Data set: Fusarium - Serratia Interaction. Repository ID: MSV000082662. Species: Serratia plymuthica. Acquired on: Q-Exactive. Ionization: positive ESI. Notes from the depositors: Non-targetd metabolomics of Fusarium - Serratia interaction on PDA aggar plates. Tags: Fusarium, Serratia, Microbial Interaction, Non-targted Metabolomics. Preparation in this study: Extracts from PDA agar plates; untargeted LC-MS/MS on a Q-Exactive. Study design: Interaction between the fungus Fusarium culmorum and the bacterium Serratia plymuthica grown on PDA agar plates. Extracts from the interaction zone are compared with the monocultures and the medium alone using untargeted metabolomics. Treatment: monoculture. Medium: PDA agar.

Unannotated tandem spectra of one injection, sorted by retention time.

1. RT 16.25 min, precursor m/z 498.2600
437.204 = 1000;
498.257 = 373;
167.980 = 285;
124.937 = 69;
185.990 = 28;
455.215 = 20;
405.082 = 12

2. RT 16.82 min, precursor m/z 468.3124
327.289 = 1000;
314.277 = 254;
155.010 = 230;
296.293 = 70;
450.376 = 52;
95.086 = 52;
413.658 = 48;
85.102 = 47;
327.982 = 43;
350.411 = 43;
129.020 = 42;
314.243 = 42;
115.953 = 39;
114.977 = 37;
96.089 = 35;
83.017 = 32

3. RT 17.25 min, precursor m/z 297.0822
283.031 = 1000;
232.929 = 341;
281.052 = 286;
267.000 = 253;
91.058 = 111;
250.941 = 96;
90.977 = 85;
279.232 = 67;
204.933 = 66;
80.948 = 60;
251.719 = 56;
121.102 = 52

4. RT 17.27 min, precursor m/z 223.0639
158.972 = 1000;
140.962 = 768;
112.967 = 682;
223.064 = 245;
149.023 = 207;
204.070 = 164;
108.890 = 140;
110.073 = 114

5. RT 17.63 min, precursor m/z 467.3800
467.384 = 1000;
128.107 = 714;
344.296 = 503;
376.322 = 451;
384.310 = 286;
343.311 = 152;
324.290 = 129;
449.373 = 125;
302.283 = 107;
435.358 = 44;
316.299 = 43;
385.178 = 41;
379.330 = 36;
259.217 = 33;
394.330 = 28;
183.004 = 22;
224.194 = 22;
280.025 = 22

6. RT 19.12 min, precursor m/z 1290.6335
637.305 = 1000;
581.243 = 688;
525.180 = 292;
337.023 = 225;
393.086 = 139;
469.118 = 88;
147.117 = 68;
239.047 = 30;
413.054 = 17;
83.049 = 11;
821.417 = 11

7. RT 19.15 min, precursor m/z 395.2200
331.178 = 1000;
174.990 = 573;
189.006 = 530;
349.189 = 468;
173.011 = 394;
158.995 = 361;
116.972 = 324;
313.168 = 289;
177.005 = 252;
203.020 = 168;
187.026 = 138;
170.996 = 136;
131.000 = 121;
116.985 = 119;
145.015 = 109;
367.201 = 103;
354.195 = 95;
185.011 = 87;
191.021 = 76;
157.016 = 74;
143.000 = 73;
167.038 = 72

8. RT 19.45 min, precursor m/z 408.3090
81.019 = 1000;
250.177 = 875;
94.026 = 540;
236.162 = 307;
178.120 = 243;
108.042 = 130;
136.074 = 117;
164.104 = 109;
192.134 = 90;
150.089 = 75;
206.152 = 73;
184.889 = 73;
373.308 = 72;
299.866 = 58;
375.935 = 57;
295.348 = 57;
113.009 = 55;
248.163 = 55;
195.155 = 53

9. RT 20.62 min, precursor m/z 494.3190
365.169 = 1000;
253.043 = 686;
309.105 = 538;
421.231 = 345;
477.291 = 88;
100.025 = 27;
390.191 = 24;
360.039 = 23

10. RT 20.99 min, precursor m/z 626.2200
355.070 = 1000;
299.061 = 801;
285.010 = 643;
91.057 = 604;
359.027 = 439;
223.064 = 422;
371.100 = 309;
225.042 = 296;
281.052 = 107;
167.055 = 88;
429.090 = 68;
283.028 = 62;
373.081 = 58;
268.979 = 52;
398.788 = 48;
95.062 = 41;
365.716 = 41;
76.900 = 39

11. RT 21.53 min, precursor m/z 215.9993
87.977 = 1000;
173.989 = 677;
135.825 = 40;
77.054 = 36;
134.071 = 34

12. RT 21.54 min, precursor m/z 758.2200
299.061 = 1000;
359.029 = 366;
91.057 = 363;
167.056 = 307;
239.095 = 243;
344.977 = 151;
149.045 = 133;
415.035 = 127;
225.043 = 127;
355.069 = 120;
281.052 = 102;
429.089 = 89;
285.009 = 84;
299.027 = 33;
221.084 = 31;
503.106 = 30;
447.346 = 21;
342.997 = 20;
258.963 = 17;
283.030 = 17;
480.057 = 17;
341.020 = 16

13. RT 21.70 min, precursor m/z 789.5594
789.562 = 1000;
771.548 = 434;
515.309 = 191;
629.521 = 186;
373.282 = 185;
497.297 = 149;
630.512 = 35;
579.647 = 33;
339.287 = 30

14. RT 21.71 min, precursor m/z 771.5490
771.548 = 1000;
515.310 = 239;
497.299 = 189;
753.536 = 118;
760.497 = 37;
200.032 = 33;
167.913 = 30

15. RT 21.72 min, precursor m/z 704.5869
120.995 = 1000;
102.985 = 256;
193.017 = 178;
211.028 = 109;
85.101 = 86;
97.101 = 27;
290.922 = 19;
275.874 = 17;
111.117 = 15;
155.868 = 15;
101.026 = 14

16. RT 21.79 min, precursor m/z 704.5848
120.995 = 1000;
102.985 = 243;
193.016 = 172;
211.027 = 95;
85.101 = 58;
97.101 = 40;
111.117 = 27;
345.133 = 12;
336.268 = 12;
426.989 = 12

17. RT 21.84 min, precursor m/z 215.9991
87.977 = 1000;
173.989 = 813;
76.909 = 40

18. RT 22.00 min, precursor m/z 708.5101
495.266 = 1000;
439.203 = 628;
607.391 = 562;
551.327 = 508;
663.453 = 414;
383.140 = 314;
327.078 = 102;
227.282 = 19;
455.432 = 18;
82.939 = 17;
196.813 = 17

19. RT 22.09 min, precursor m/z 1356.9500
495.266 = 1000;
663.455 = 871;
607.390 = 533;
551.328 = 510;
439.202 = 460;
383.141 = 207;
526.739 = 32;
202.113 = 32;
504.814 = 31;
245.986 = 28;
124.011 = 25

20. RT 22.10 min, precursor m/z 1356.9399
663.453 = 1000;
495.265 = 852;
607.392 = 659;
551.328 = 495;
439.203 = 414;
383.141 = 151;
1277.023 = 37;
830.563 = 37;
169.905 = 32;
311.842 = 30;
206.882 = 29;
93.910 = 27;
84.887 = 26;
83.029 = 22

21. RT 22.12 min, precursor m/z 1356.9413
663.451 = 1000;
495.267 = 751;
607.391 = 737;
551.330 = 380;
439.202 = 331;
383.142 = 126;
532.072 = 66;
523.793 = 61;
234.226 = 60;
628.478 = 55;
245.248 = 55;
164.846 = 52;
105.931 = 46

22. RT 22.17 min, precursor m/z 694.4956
495.266 = 1000;
607.390 = 552;
551.328 = 531;
439.203 = 527;
663.453 = 454;
383.141 = 336;
327.078 = 109;
551.256 = 13;
472.651 = 13;
536.779 = 13;
475.458 = 12;
278.895 = 11;
200.151 = 11;
183.077 = 11;
352.092 = 10

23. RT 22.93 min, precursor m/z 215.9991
87.977 = 1000;
173.989 = 710;
75.979 = 32
